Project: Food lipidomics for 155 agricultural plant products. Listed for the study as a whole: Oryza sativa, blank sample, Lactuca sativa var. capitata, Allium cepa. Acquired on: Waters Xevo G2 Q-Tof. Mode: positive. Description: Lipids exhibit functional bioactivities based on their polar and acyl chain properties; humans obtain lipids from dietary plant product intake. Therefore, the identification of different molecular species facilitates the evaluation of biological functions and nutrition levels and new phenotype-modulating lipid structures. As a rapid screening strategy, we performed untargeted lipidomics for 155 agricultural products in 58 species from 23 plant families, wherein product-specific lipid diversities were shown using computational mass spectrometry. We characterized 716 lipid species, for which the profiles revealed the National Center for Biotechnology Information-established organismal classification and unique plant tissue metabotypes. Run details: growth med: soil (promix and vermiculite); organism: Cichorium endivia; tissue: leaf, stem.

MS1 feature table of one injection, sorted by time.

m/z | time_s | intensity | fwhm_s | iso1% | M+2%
409.389 | 418 | 5.9e2 | 5 | - | -
665.613 | 418 | 5.5e2 | 5 | - | -
551.424 | 418 | 4.8e2 | 2 | - | -
607.591 | 418 | 4.8e2 | 7 | - | -
733.639 | 418 | 3.9e2 | 3 | - | -
1061.805 | 418 | 3.3e2 | 2 | - | -
1052.844 | 418 | 3.0e2 | 8 | - | -
581.458 | 419 | 1.2e3 | 3 | - | -
874.734 | 419 | 5.3e2 | 2 | - | -
691.511 | 419 | 5.1e2 | 7 | - | -
784.585 | 419 | 4.2e2 | 2 | - | -
577.568 | 419 | 3.9e2 | 6 | - | -
1468.003 | 419 | 3.8e2 | 3 | - | -
727.615 | 419 | 3.5e2 | 8 | - | -
550.421 | 419 | 3.5e2 | 5 | - | -
409.379 | 419 | 1.2e3 | 4 | 34 | -
886.732 | 419 | 1.0e3 | 5 | 56 | -
553.436 | 419 | 7.6e2 | 3 | - | -
731.663 | 419 | 7.6e2 | 4 | - | -
873.716 | 419 | 5.0e2 | 3 | - | -
548.518 | 419 | 3.4e2 | 2 | - | -
566.552 | 419 | 2.9e2 | 2 | - | -
503.472 | 419 | 1.2e3 | 3 | - | -
1466.012 | 419 | 1.2e3 | 1 | - | -
731.697 | 419 | 8.2e2 | 5 | - | -
188.961 | 419 | 7.8e2 | 2 | - | -
716.517 | 419 | 7.6e2 | 5 | - | -
1060.850 | 419 | 7.0e2 | 3 | - | -
780.556 | 419 | 5.0e2 | 5 | - | -
656.595 | 419 | 3.4e2 | 2 | - | -
129.104 | 419 | 2.9e2 | 18 | - | -
759.563 | 420 | 5.7e2 | 3 | - | -
549.507 | 420 | 4.4e2 | 5 | - | -
786.582 | 420 | 3.3e2 | 6 | - | -
1010.854 | 420 | 6.2e2 | 7 | - | -
760.575 | 420 | 6.2e2 | 6 | - | -
1447.927 | 420 | 6.2e2 | 3 | 133 | -
1060.827 | 420 | 5.1e2 | 6 | - | -
553.535 | 420 | 5.0e2 | 3 | - | -
537.515 | 420 | 3.8e2 | 2 | - | -
